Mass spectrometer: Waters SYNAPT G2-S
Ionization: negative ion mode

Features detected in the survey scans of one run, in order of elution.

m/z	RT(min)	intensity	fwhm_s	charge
200.056	1.19	3.3e3	6	-
265.092	1.19	2.1e3	5	-
302.087	1.19	2.0e3	5	-
355.066	1.19	1.1e3	9	-
546.090	1.19	9.0e2	3	-
222.044	1.19	9.0e2	8	-
304.102	1.19	7.9e2	10	-
365.154	1.19	7.4e2	4	-
246.098	1.19	6.5e2	4	-
407.026	1.19	5.8e2	10	-
293.086	1.19	4.4e2	11	-
361.113	1.19	3.2e2	4	-
418.967	1.20	5.1e3	4	1
218.067	1.20	3.6e3	4	-
412.983	1.20	1.5e3	4	-
101.024	1.20	1.4e3	4	-
227.104	1.20	1.3e3	5	-
331.012	1.20	1.0e3	4	-
279.017	1.20	9.9e2	4	-
497.111	1.20	9.8e2	5	-
175.061	1.20	8.5e2	9	-
335.042	1.20	7.7e2	4	-
218.012	1.20	7.0e2	5	-
248.024	1.20	6.2e2	13	-
121.029	1.20	5.3e2	6	-
295.041	1.20	5.0e2	6	-
227.055	1.20	3.1e2	4	-
493.080	1.22	4.7e3	4	-
319.066	1.22	4.6e3	4	-
162.023	1.22	2.6e3	11	-
170.046	1.22	2.5e3	4	-
271.082	1.22	1.7e3	4	-
622.182	1.22	1.4e3	4	-
126.056	1.22	7.3e2	3	-
226.988	1.22	5.9e2	13	-
322.930	1.22	4.7e2	5	-
320.934	1.24	4.6e3	10	-
336.908	1.24	4.1e3	9	-
289.056	1.24	3.9e3	4	1
146.082	1.24	1.1e3	4	-
124.016	1.24	8.7e2	10	-
170.082	1.24	7.5e2	4	-
551.059	1.24	6.2e2	4	-
363.087	1.24	5.9e2	8	-
158.925	1.24	5.9e2	12	-
149.971	1.24	5.5e2	6	-
160.061	1.24	5.0e2	4	-
343.914	1.24	4.9e2	23	-
276.108	1.24	3.8e2	16	-
261.055	1.24	3.7e2	6	-
136.016	1.24	3.0e2	4	-
148.973	1.25	4.0e3	7	-
308.080	1.25	3.3e3	7	1
277.002	1.25	2.8e3	3	-
217.989	1.25	2.7e3	7	-
167.035	1.25	2.5e3	7	-
165.021	1.25	1.9e3	6	-
139.040	1.25	1.5e3	10	-
298.953	1.25	1.4e3	8	-
472.066	1.25	1.0e3	4	-
202.965	1.25	8.3e2	10	-
123.009	1.25	7.6e2	13	-
338.905	1.25	7.0e2	9	-
149.474	1.25	5.1e2	9	-
325.015	1.25	3.1e2	6	-
227.067	1.27	5.1e3	5	-
117.056	1.27	1.8e3	5	-
120.045	1.27	1.3e3	5	-
281.027	1.27	1.3e3	6	-
184.061	1.27	1.1e3	7	-
369.004	1.27	1.1e3	6	-
471.923	1.27	1.0e3	6	-
254.990	1.27	7.8e2	12	-
384.977	1.27	6.6e2	5	-
345.079	1.27	3.7e2	9	-
263.076	1.29	4.0e3	6	-
519.094	1.29	1.3e3	5	1
243.098	1.29	1.3e3	4	-
614.237	1.29	6.9e2	6	-
337.911	1.29	4.4e2	7	-
287.089	1.29	3.3e2	8	-
298.069	1.32	4.0e3	4	-
479.079	1.32	3.0e3	5	-
202.072	1.32	2.7e3	5	-
657.091	1.32	2.4e3	4	-
231.992	1.32	2.1e3	5	-
296.117	1.32	8.4e2	7	-
133.051	1.32	6.5e2	6	-
158.082	1.32	6.3e2	4	-
306.063	1.32	4.8e2	7	-
307.096	1.32	3.6e2	12	-
250.038	1.33	2.4e3	6	-
232.028	1.33	2.3e3	3	-
147.066	1.33	1.4e3	6	-
187.024	1.33	1.1e3	8	-
179.035	1.33	8.4e2	6	-
130.087	1.33	8.1e2	6	-
129.055	1.33	4.7e2	8	-
174.077	1.35	4.6e3	4	-
248.971	1.35	3.3e3	4	-
534.028	1.35	2.4e3	3	-
512.064	1.35	1.6e3	9	1
169.014	1.35	1.4e3	6	-
677.089	1.35	8.0e2	5	-
266.032	1.35	4.3e2	7	-
422.070	1.35	4.1e2	4	-
135.030	1.35	3.8e2	17	-
391.084	1.35	3.6e2	9	-
712.140	1.35	3.6e2	9	-
141.019	1.37	4.2e3	4	-
108.045	1.37	4.1e3	4	-
142.087	1.37	1.3e3	6	-
547.092	1.37	4.0e2	6	-
252.054	1.39	4.4e3	5	-
186.077	1.39	3.7e3	7	1
114.092	1.39	6.9e2	6	-
324.930	1.39	6.7e2	5	-
475.108	1.39	4.5e2	6	-
154.015	1.39	3.6e2	17	-
230.013	1.40	4.1e3	4	-
143.035	1.40	3.3e3	5	-
155.035	1.40	2.0e3	5	-
269.125	1.40	1.4e3	5	-
331.066	1.40	7.8e2	9	-
281.088	1.40	7.6e2	5	-
481.068	1.40	6.9e2	4	-
355.075	1.40	5.6e2	5	-
150.056	1.40	5.3e2	6	-
137.024	1.40	5.1e2	15	-
598.139	1.40	3.6e2	5	-
192.033	1.40	3.4e2	6	-
326.051	1.42	4.4e3	3	-
144.067	1.42	4.0e3	4	-
202.018	1.42	1.9e3	3	-
351.037	1.42	1.6e3	7	-
663.125	1.42	1.2e3	4	-
402.049	1.42	1.1e3	5	-
493.079	1.42	8.0e2	4	-
323.097	1.42	7.4e2	15	-
100.077	1.42	4.9e2	15	-
394.075	1.42	3.6e2	12	-
253.080	1.42	3.4e2	6	-
196.059	1.42	3.3e2	4	-
535.164	1.44	2.8e3	4	-
301.102	1.44	1.9e3	5	-
278.069	1.44	1.6e3	7	-
432.123	1.44	1.4e3	4	-
145.050	1.44	1.2e3	4	-
299.071	1.44	4.7e2	4	-
230.066	1.44	3.9e2	9	-
202.109	1.44	3.1e2	11	-
170.046	1.45	2.6e3	6	-
250.039	1.45	2.5e3	6	-
108.045	1.45	2.2e3	7	-
367.031	1.45	1.8e3	6	-
126.056	1.45	1.3e3	7	-
226.012	1.45	1.0e3	7	-
188.057	1.45	9.8e2	7	-
338.050	1.45	9.2e2	8	-
417.101	1.45	8.4e2	6	-
238.074	1.45	6.1e2	5	-
307.101	1.45	5.3e2	14	-
293.032	1.45	4.1e2	8	-
247.082	1.45	3.9e2	7	-
330.129	1.45	3.6e2	8	-
205.072	1.47	3.0e3	4	-
116.035	1.47	2.9e3	4	-
246.007	1.47	2.9e3	5	-
232.028	1.47	2.3e3	6	-
290.087	1.47	2.2e3	5	-
241.083	1.47	2.2e3	4	-
340.065	1.47	1.9e3	7	-
172.098	1.47	1.6e3	7	-
259.092	1.47	1.5e3	9	-
327.129	1.47	1.4e3	6	-
398.143	1.47	1.2e3	6	-
363.091	1.47	7.6e2	12	-
452.081	1.47	7.4e2	7	-
179.055	1.47	6.6e2	10	-
197.093	1.47	6.3e2	4	-
341.107	1.47	5.2e2	16	-
185.046	1.47	3.0e2	16	-
206.977	1.50	4.1e3	9	-
479.080	1.50	3.4e3	5	1
344.096	1.50	3.0e3	8	-
313.055	1.50	2.0e3	6	-
123.009	1.50	1.6e3	5	-
286.092	1.50	1.5e3	4	-
519.094	1.50	1.1e3	6	-
387.091	1.50	8.1e2	8	-
304.049	1.50	7.3e2	4	-
274.987	1.50	5.3e2	14	-
209.057	1.50	3.7e2	9	-
302.088	1.50	3.4e2	7	-
723.100	1.52	3.8e3	3	-
179.034	1.52	2.5e3	7	-
561.073	1.52	2.4e3	5	-
245.060	1.52	1.8e3	5	-
501.061	1.52	1.5e3	5	-
276.108	1.52	1.3e3	5	-
440.081	1.52	1.3e3	7	-
224.962	1.52	1.2e3	7	-
208.988	1.52	9.8e2	7	-
345.081	1.52	6.6e2	9	-
331.095	1.52	6.0e2	7	-
660.175	1.52	5.9e2	5	-
153.019	1.52	5.8e2	5	-
107.050	1.52	4.9e2	5	-
341.085	1.52	4.7e2	5	-
287.075	1.52	4.0e2	8	-
378.939	1.52	3.8e2	4	-
265.092	1.53	5.1e3	6	1
213.088	1.53	4.9e3	4	-
135.045	1.53	3.4e3	7	-
145.098	1.53	2.0e3	3	-
379.031	1.53	1.5e3	8	-
219.077	1.53	1.4e3	4	-
200.986	1.53	1.1e3	6	-
330.076	1.53	8.8e2	5	-
540.969	1.53	6.2e2	4	-
431.113	1.53	4.8e2	9	-
574.952	1.53	4.8e2	4	-
297.118	1.55	4.4e3	3	-
120.012	1.55	3.6e3	4	-
205.035	1.55	3.4e3	5	-
271.989	1.55	2.3e3	7	-
251.113	1.55	2.1e3	5	-
266.033	1.55	1.7e3	9	-
171.066	1.55	1.3e3	5	-
467.087	1.55	8.3e2	4	-
598.242	1.55	7.1e2	3	-
230.996	1.55	6.5e2	8	-
203.055	1.55	6.2e2	13	-
274.128	1.55	5.4e2	5	-
307.049	1.55	4.5e2	5	-
486.959	1.55	4.0e2	4	-
162.023	1.57	5.0e3	4	-
238.021	1.57	4.0e3	5	-
192.981	1.57	2.6e3	4	-
454.190	1.57	1.9e3	5	-
172.061	1.57	1.9e3	14	-
275.022	1.57	1.5e3	5	-
287.089	1.57	1.5e3	5	-
389.105	1.57	1.2e3	4	-
230.012	1.57	1.2e3	4	-
276.017	1.57	1.0e3	5	-
341.145	1.57	1.0e3	7	-
145.051	1.57	7.8e2	14	-
300.119	1.57	7.8e2	8	-
481.053	1.57	7.7e2	8	-
128.072	1.57	7.4e2	16	-
151.039	1.57	5.2e2	6	-
309.117	1.59	4.3e3	10	1
234.992	1.59	2.2e3	6	-
273.059	1.59	1.9e3	4	-
293.032	1.59	1.4e3	4	-
354.081	1.59	1.1e3	4	-
290.032	1.59	5.4e2	6	-
493.114	1.59	5.0e2	9	-
264.081	1.59	4.8e2	15	-
349.160	1.60	3.0e3	6	-
116.072	1.60	2.4e3	3	-
141.019	1.60	1.3e3	5	-
243.050	1.60	8.7e2	9	-
368.097	1.60	7.7e2	5	-
427.130	1.60	6.5e2	4	-
458.027	1.60	5.9e2	7	-
189.040	1.62	4.7e3	3	-
244.082	1.62	4.4e3	4	-
160.061	1.62	3.2e3	5	-
158.082	1.62	2.4e3	3	-
184.061	1.62	2.1e3	4	-
418.126	1.62	1.5e3	8	-
329.086	1.62	1.3e3	4	-
178.052	1.62	1.0e3	8	-
215.998	1.62	9.5e2	6	-
323.096	1.62	7.6e2	8	-
539.071	1.62	6.4e2	4	-
239.023	1.62	5.4e2	7	-
267.073	1.64	4.3e3	7	-
211.072	1.64	4.0e3	3	-
302.080	1.64	2.7e3	4	-
320.090	1.64	2.1e3	4	-
360.093	1.64	2.1e3	6	-
239.067	1.64	2.1e3	5	-
272.991	1.64	1.8e3	21	-
232.082	1.64	1.7e3	10	-
497.111	1.64	1.2e3	6	-
231.992	1.64	1.1e3	9	-
375.127	1.64	6.4e2	8	-
285.109	1.64	6.1e2	9	-
274.091	1.64	6.0e2	7	-
191.092	1.64	5.8e2	7	-
315.118	1.64	4.5e2	6	-
339.031	1.64	3.8e2	8	-
250.075	1.65	4.8e3	5	-
143.035	1.65	4.0e3	5	-
121.030	1.65	2.1e3	11	-
435.074	1.65	2.0e3	6	1
339.068	1.65	1.6e3	5	-
642.123	1.65	1.6e3	5	-
245.059	1.65	1.6e3	7	-
360.139	1.65	1.5e3	4	-
335.098	1.65	1.3e3	9	-
200.056	1.65	1.3e3	4	-
382.117	1.65	1.2e3	7	-
311.123	1.65	1.1e3	5	-
757.241	1.65	8.8e2	5	-
245.023	1.65	7.6e2	6	-
435.108	1.65	7.2e2	9	-
173.986	1.65	6.3e2	9	-
356.063	1.65	5.4e2	8	-
210.077	1.65	4.7e2	7	-
156.066	1.65	4.7e2	7	-
257.114	1.65	3.6e2	7	-
273.060	1.68	4.5e3	5	-
281.123	1.68	4.1e3	5	-
213.039	1.68	2.1e3	6	-
319.062	1.68	1.8e3	6	-
353.107	1.68	1.2e3	6	-
145.014	1.68	1.1e3	11	-
582.247	1.68	9.6e2	5	-
369.041	1.68	7.7e2	12	-
191.056	1.70	5.3e3	9	-
323.037	1.70	4.6e3	7	-
288.017	1.70	4.1e3	3	-
299.075	1.70	3.8e3	3	-
625.095	1.70	3.6e3	5	1
239.056	1.70	3.2e3	3	-
296.099	1.70	2.7e3	7	-
169.014	1.70	2.3e3	5	-
262.001	1.70	2.3e3	5	-
254.981	1.70	1.1e3	10	-
196.026	1.70	1.0e3	9	-
101.060	1.70	1.0e3	9	-
170.082	1.70	8.6e2	6	-
425.032	1.70	7.9e2	8	-
201.040	1.70	6.9e2	9	-
409.041	1.72	5.0e3	4	-
419.116	1.72	4.6e3	6	-
173.045	1.72	4.1e3	3	-
491.100	1.72	3.2e3	4	-
415.086	1.72	3.2e3	6	-
214.071	1.72	3.2e3	4	-
247.076	1.72	2.6e3	6	-
293.086	1.72	2.4e3	4	-
342.082	1.72	2.3e3	3	-
115.040	1.72	2.2e3	7	-
283.042	1.72	2.1e3	4	-
260.022	1.72	2.0e3	4	-
129.056	1.72	1.9e3	4	-
243.135	1.72	1.8e3	5	-
243.992	1.72	1.4e3	6	-
375.089	1.72	1.0e3	11	-
380.099	1.72	1.0e3	6	-
152.035	1.72	9.8e2	7	-
299.039	1.72	9.7e2	4	-
287.035	1.72	7.4e2	14	-
149.026	1.72	6.5e2	7	-
303.119	1.73	5.2e3	6	-
252.087	1.73	4.0e3	4	-
142.051	1.73	4.0e3	5	-
341.089	1.73	3.3e3	10	-
173.009	1.73	2.7e3	5	-
357.081	1.73	2.4e3	3	-
227.067	1.73	2.2e3	4	-
384.091	1.73	2.1e3	3	-
246.008	1.73	2.1e3	10	-
339.073	1.73	2.0e3	3	-
218.103	1.73	1.7e3	6	-
256.082	1.73	1.4e3	6	-
228.087	1.73	1.1e3	9	-
257.066	1.73	1.0e3	6	-
187.061	1.73	9.9e2	10	-
351.126	1.73	9.5e2	11	-
166.051	1.73	9.3e2	10	-
115.003	1.73	7.0e2	9	-
306.064	1.75	4.4e3	6	-
277.083	1.75	4.3e3	4	-
151.040	1.75	4.1e3	5	-
265.082	1.75	3.9e3	3	-
347.143	1.75	3.8e3	9	1
103.003	1.75	3.4e3	4	-
157.015	1.75	2.5e3	6	-
278.069	1.75	2.2e3	14	-
246.098	1.75	2.1e3	4	-
334.103	1.75	2.1e3	4	-
117.019	1.75	1.8e3	4	-
533.146	1.75	1.7e3	5	-
331.102	1.75	1.4e3	5	-
445.095	1.75	9.9e2	6	-
292.049	1.75	9.4e2	3	-
169.050	1.75	7.0e2	11	-
356.098	1.75	4.6e2	7	-
187.109	1.77	5.0e3	4	-
329.049	1.77	4.7e3	4	-
317.133	1.77	4.1e3	6	-
359.060	1.77	4.0e3	8	-
276.054	1.77	4.0e3	5	-
141.019	1.77	3.6e3	3	-
